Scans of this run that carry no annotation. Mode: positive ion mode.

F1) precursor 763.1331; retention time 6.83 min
large, above 10% of base peak: 184.0723	185.0753	186.0768 | small, below 10%: 124.9987	760.1603

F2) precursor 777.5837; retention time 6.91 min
large, above 10% of base peak: 387.2889	388.2924	390.2774	391.2798	636.5424 | small, below 10%: 292.2996	389.2659	389.3047	510.2969	511.3006	592.5699	635.5388	759.5528	775.0876

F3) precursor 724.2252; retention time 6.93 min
large, above 10% of base peak: 361.2750	364.2488	577.5191	583.5066	718.5792 | small, below 10%: 131.0879	177.1661	279.2599	339.2960	364.2661	583.4844

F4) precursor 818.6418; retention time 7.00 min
large, above 10% of base peak: 633.5805	677.5499	760.5847 | small, below 10%: 184.0728

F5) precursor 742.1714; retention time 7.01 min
large, above 10% of base peak: 264.2746	278.2829	341.3118	562.5601	601.5126	601.5370	603.5269	627.5367	724.6091	724.6484	725.5237 | small, below 10%: 184.0705	269.2267	544.5541	580.5688	600.5226	603.5372	725.4987

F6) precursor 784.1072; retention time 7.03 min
large, above 10% of base peak: 184.0728	586.5600	600.4985	724.4840	766.6235 | small, below 10%: 124.9974	185.0727	262.2545	574.5540	592.5712	604.5568	622.5931	628.5219	642.5609	642.5810	643.5571	763.4751	766.5965

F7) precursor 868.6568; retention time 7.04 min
large, above 10% of base peak: 683.5985	810.6032 | small, below 10%: 184.0729

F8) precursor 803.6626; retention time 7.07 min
large, above 10% of base peak: 184.0730	388.2659	390.2769	391.2812	413.3060	414.3078	415.3239	416.3263	641.6295	662.5607	803.6629 | small, below 10%: 389.2642	537.3126	604.5356	623.6234	744.5612	745.5737	785.5795

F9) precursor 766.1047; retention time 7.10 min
large, above 10% of base peak: 184.0684	378.2602	378.2853	379.2841	387.2823	388.2907	390.2942	404.2886	405.2912	551.4841	551.5128	603.5128	624.5502	625.4955	625.5330	625.5744	723.4845	760.6115

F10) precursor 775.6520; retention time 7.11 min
large, above 10% of base peak: 184.0726	185.0754	313.2733	314.2759	339.2890	340.2925	577.5157	578.5219	596.5323	613.5933 | small, below 10%: 124.9978	595.5272	595.5748	757.6261	758.5862	773.1306

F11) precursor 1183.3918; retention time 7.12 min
large, above 10% of base peak: 1120.3540	1120.6918	1177.7114	1183.3840 | small, below 10%: 289.1500	588.3106	614.3257	831.0373	887.5706	937.1002	993.6496	1050.1935	1087.3387	1123.7192	1139.3633	1173.2555	1173.7668	1178.0487

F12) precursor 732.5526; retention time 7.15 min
large, above 10% of base peak: 184.0727	591.5344	732.5605

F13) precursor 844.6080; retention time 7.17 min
large, above 10% of base peak: 659.5979	786.5998	844.6099 | small, below 10%: 184.0716

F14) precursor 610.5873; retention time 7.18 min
large, above 10% of base peak: 264.2675	574.5546	592.5667	610.5858 | small, below 10%: 59.0623	252.2682	282.2792	338.2792	339.2776	534.5269	562.5541	575.4970	593.5084

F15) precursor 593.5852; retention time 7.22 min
large, above 10% of base peak: 252.2672	253.2719	264.2686	265.2724	282.2772	563.5584	575.5613 | small, below 10%: 248.2499	283.2806	328.3136	329.3268	574.5657	591.6805

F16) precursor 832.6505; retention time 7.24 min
large, above 10% of base peak: 184.0733	647.5972	774.6014	814.6552	832.6523 | small, below 10%: 264.2661	652.6055

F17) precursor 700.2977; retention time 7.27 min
large, above 10% of base peak: 309.2518	311.2599	313.2563	313.2751	337.2696	339.2877	362.2528	388.2624	390.2698	390.2897	392.2957	409.3262	434.2671	462.3047	559.5207	576.5781	602.5214	682.5158

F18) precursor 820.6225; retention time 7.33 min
large, above 10% of base peak: 184.0725	762.6030	820.6253 | small, below 10%: 635.5894	679.5656	802.6663

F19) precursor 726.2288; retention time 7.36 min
large, above 10% of base peak: 337.2646	337.2781	339.2921	388.2656	390.2726	390.2907	462.2890	585.5231 | small, below 10%: 95.0944	247.2429	335.2679	363.2791	452.3680	453.3606	585.4963	587.5355	710.5607

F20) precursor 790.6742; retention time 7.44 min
large, above 10% of base peak: 184.0724	185.0753	186.0769	605.5504	788.1016 | small, below 10%: 86.0973	124.9995	525.3747	526.3769

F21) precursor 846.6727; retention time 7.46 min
large, above 10% of base peak: 184.0724	661.6113	788.6157

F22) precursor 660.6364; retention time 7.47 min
large, above 10% of base peak: 308.2957	643.5264	660.6401 | small, below 10%: 224.1418	239.2285	312.2375	313.2727	314.2774	315.2751	336.3302	337.2706	339.2931	353.3530	363.2936	386.2767	389.3011	625.5102	643.5557

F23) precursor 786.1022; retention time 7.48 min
large, above 10% of base peak: 184.0731	588.5706	606.5793	768.6348 | small, below 10%: 125.0003	264.2675	576.5770	605.6049	623.6169	767.6472

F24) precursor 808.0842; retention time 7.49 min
large, above 10% of base peak: 264.2682	610.5937	628.6038	790.6574 | small, below 10%: 262.2531	646.6149

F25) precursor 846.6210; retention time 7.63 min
large, above 10% of base peak: 661.6116	788.6161	846.6277 | small, below 10%: 184.0728

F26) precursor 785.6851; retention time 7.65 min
large, above 10% of base peak: 184.0728	604.6042	605.6063	622.6162	623.6154 | small, below 10%: 767.6481	783.1519

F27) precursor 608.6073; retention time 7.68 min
large, above 10% of base peak: 250.2574	264.2661	495.2660	496.2684	552.3307	590.5930 | small, below 10%: 252.2589	282.2768	440.2002	495.2925	572.5950	591.5167

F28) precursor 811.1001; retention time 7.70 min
large, above 10% of base peak: 630.6174	648.6294	649.6323 | small, below 10%: 184.0729	264.2667	284.2942	612.6143	631.6247	751.5276	792.6705

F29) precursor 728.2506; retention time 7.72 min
large, above 10% of base peak: 339.2898	390.2763	587.5388 | small, below 10%: 292.2982	305.2781	337.2727	392.2856	462.2993	464.3151	710.5677

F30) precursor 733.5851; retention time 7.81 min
large, above 10% of base peak: 340.2931	341.2957	393.2957	394.2987	592.5668	733.5853 | small, below 10%: 295.3134	308.3008	309.3042	339.2896	342.2980	392.2924	395.3016	463.3035	464.3066	590.5573	591.5660	715.5721

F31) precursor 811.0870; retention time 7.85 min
large, above 10% of base peak: 264.2679	612.6077	630.6182	792.6707	793.6749 | small, below 10%: 252.2676	282.2781	600.6071	614.6219	631.6226	648.6285

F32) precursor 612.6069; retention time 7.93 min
large, above 10% of base peak: 264.2680	313.2740	339.2888	577.5194	612.6049 | small, below 10%: 595.5266

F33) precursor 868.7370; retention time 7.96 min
large, above 10% of base peak: 630.6156	792.6691	868.7314 | small, below 10%: 59.0626	184.0723	264.2668	612.6053	648.6316	683.5924	810.6805	865.9614

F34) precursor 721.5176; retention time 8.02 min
large, above 10% of base peak: 606.5500	721.5082 | small, below 10%: 59.0625	184.0715	580.5328

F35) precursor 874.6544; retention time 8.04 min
large, above 10% of base peak: 689.6455	816.6524	874.6639 | small, below 10%: 184.0726

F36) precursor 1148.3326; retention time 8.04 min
large, above 10% of base peak: 429.0871	1113.2950	1148.3256 | small, below 10%: 341.0136	355.0612	355.0734	357.0729	371.0837	371.1130	372.1061	373.0900	445.1125	447.1163	689.6561	816.6370	1112.2543	1113.3433	1113.5360

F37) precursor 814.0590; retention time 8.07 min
large, above 10% of base peak: 184.0735	632.6348	633.6370	650.6462	651.6481 | small, below 10%: 284.2959	285.2990	615.6235	795.6805	811.0935

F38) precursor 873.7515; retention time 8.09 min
large, above 10% of base peak: 184.0728	688.6285	815.6992 | small, below 10%: 687.6260

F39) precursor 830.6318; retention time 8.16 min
large, above 10% of base peak: 632.6263	650.6426	668.6555	812.6924 | small, below 10%: 184.0726	264.2693	265.2711	369.3366	620.6229	630.6193	631.6212	633.5862	648.6270	649.6355	651.6252	667.6422	811.6938	813.7014

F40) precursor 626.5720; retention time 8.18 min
large, above 10% of base peak: 264.2706	327.2932	339.2879	521.4761	591.5349 | small, below 10%: 313.2727	353.2589	353.2869	353.3137	355.2776	355.3333	381.3006	589.5989	591.5780	608.5866	608.6284	609.5114	609.5508

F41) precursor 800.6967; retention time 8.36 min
large, above 10% of base peak: 184.0726	620.6347	638.6428	659.5975	782.6560	794.6768 | small, below 10%: 264.2696	467.3691	602.5965	614.6358	616.6387	798.0846

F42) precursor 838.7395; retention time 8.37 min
large, above 10% of base peak: 264.2679	640.6386	658.6483	820.7010 | small, below 10%: 292.2986	655.6126	676.6575	779.6104

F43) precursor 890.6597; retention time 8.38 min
large, above 10% of base peak: 832.6660	890.6595 | small, below 10%: 184.0696	575.4981	591.5117	603.5299	617.4997	685.6017	705.6580	705.6943	707.5881	707.6313	831.5825	831.6213	831.6761	855.7296

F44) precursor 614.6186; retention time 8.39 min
large, above 10% of base peak: 264.2683	313.2757	341.3050	579.5345	614.6220 | small, below 10%: 327.2903	597.5466

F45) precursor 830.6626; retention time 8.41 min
large, above 10% of base peak: 184.0731	650.6447	668.6555	830.6699 | small, below 10%: 632.6348	633.6388	795.6900	812.6987	813.7011	828.0205

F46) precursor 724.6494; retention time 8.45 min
large, above 10% of base peak: 88.1123	664.4601	724.6387 | small, below 10%: 59.0624	88.0781	339.2764	361.2708	364.2740	521.4448	521.4651	552.3274	583.4839	605.5555	608.3762	608.4028	626.5110	663.4625	706.6669

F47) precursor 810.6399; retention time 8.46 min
large, above 10% of base peak: 419.3502	792.6664	810.6405 | small, below 10%: 184.0728	264.2689	390.2768	392.2917	421.3677	423.3821	542.3613	612.6066	627.5348	630.6190	632.6341	648.6346	669.6160	751.5316	793.6834

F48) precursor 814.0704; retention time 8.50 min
large, above 10% of base peak: 184.0724	264.2680	615.6257	633.6360	634.6490	652.6600	795.6902 | small, below 10%: 265.2709	284.2932	368.3882	616.6385	617.6407	632.6313	651.6481	796.6960

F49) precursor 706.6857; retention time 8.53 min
large, above 10% of base peak: 407.3129	409.3290	435.3451	573.4865	601.5169	689.5689 | small, below 10%: 184.0719	245.2233	263.2365	437.3586	671.5562

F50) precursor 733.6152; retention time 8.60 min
large, above 10% of base peak: 184.0724	280.2637	339.2889	340.2930	435.3464	436.3510	545.4675	599.4907	600.4949	600.5195	600.5319	716.5174	716.5778	716.6207 | small, below 10%: 394.2923	394.3183	592.5371	592.5783

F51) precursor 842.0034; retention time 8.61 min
large, above 10% of base peak: 184.0726	661.6653	679.6782	782.6256 | small, below 10%: 658.6414	660.6646	678.6687	780.6263	815.7027	816.6993	817.7194	823.7124	837.6764	838.6776	839.6978

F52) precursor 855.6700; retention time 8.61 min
large, above 10% of base peak: 714.6440	844.6756	855.6763 | small, below 10%: 184.0715	683.5892	713.6470	807.5928	837.6932	840.7025	845.6820	845.7144

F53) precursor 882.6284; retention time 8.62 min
large, above 10% of base peak: 823.5627	864.7255	882.6382 | small, below 10%: 162.9544	184.0713	320.3320	672.6617	684.6628	699.5511	702.6804	720.6777	807.5779	866.6586	872.6940

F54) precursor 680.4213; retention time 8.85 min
large, above 10% of base peak: 495.2666	551.3270	607.3916	663.4524 | small, below 10%: 383.3143	409.3294	439.2032	575.5016	662.6931

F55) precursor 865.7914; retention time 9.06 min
large, above 10% of base peak: 547.4744	548.4722	549.4874	550.4914	573.4871	574.4909	575.5050	576.5060	830.7307	848.7426 | small, below 10%: 551.4964	577.5180	578.5170	591.4974	592.4855	592.5130	594.4849	806.6458

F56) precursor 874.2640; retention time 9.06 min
large, above 10% of base peak: 184.0729	185.0759 | small, below 10%: 124.9995	689.6419	870.9235	871.9272

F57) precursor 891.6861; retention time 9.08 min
large, above 10% of base peak: 576.5079	856.7427	874.7596	891.6844 | small, below 10%: 504.3432	573.4897	574.4944	575.5004	590.4583	592.4930	600.5035	601.5204	602.5216	618.5069	618.5281	689.6430	707.5031	872.7107

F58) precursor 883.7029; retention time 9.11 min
large, above 10% of base peak: 835.6171	872.7126	883.7001 | small, below 10%: 184.0725	711.6252	873.7183

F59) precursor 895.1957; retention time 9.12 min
large, above 10% of base peak: 689.6392	711.6265	712.6314	835.6200	836.6198	895.1957 | small, below 10%: 146.9802	690.6467	891.8414

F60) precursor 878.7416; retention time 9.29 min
large, above 10% of base peak: 549.4875	577.5154	605.4777	607.4924	843.7435	878.7438 | small, below 10%: 547.4438	561.4851	563.5015	575.5035	579.4618	587.5000	589.5210	689.6436	695.6494	819.6421	825.7550	861.7388

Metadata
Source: Mus musculus
Sample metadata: treatment: control diet; time: 24 weeks of age; strain: C57BL/6; material: sciatic nerve
Study: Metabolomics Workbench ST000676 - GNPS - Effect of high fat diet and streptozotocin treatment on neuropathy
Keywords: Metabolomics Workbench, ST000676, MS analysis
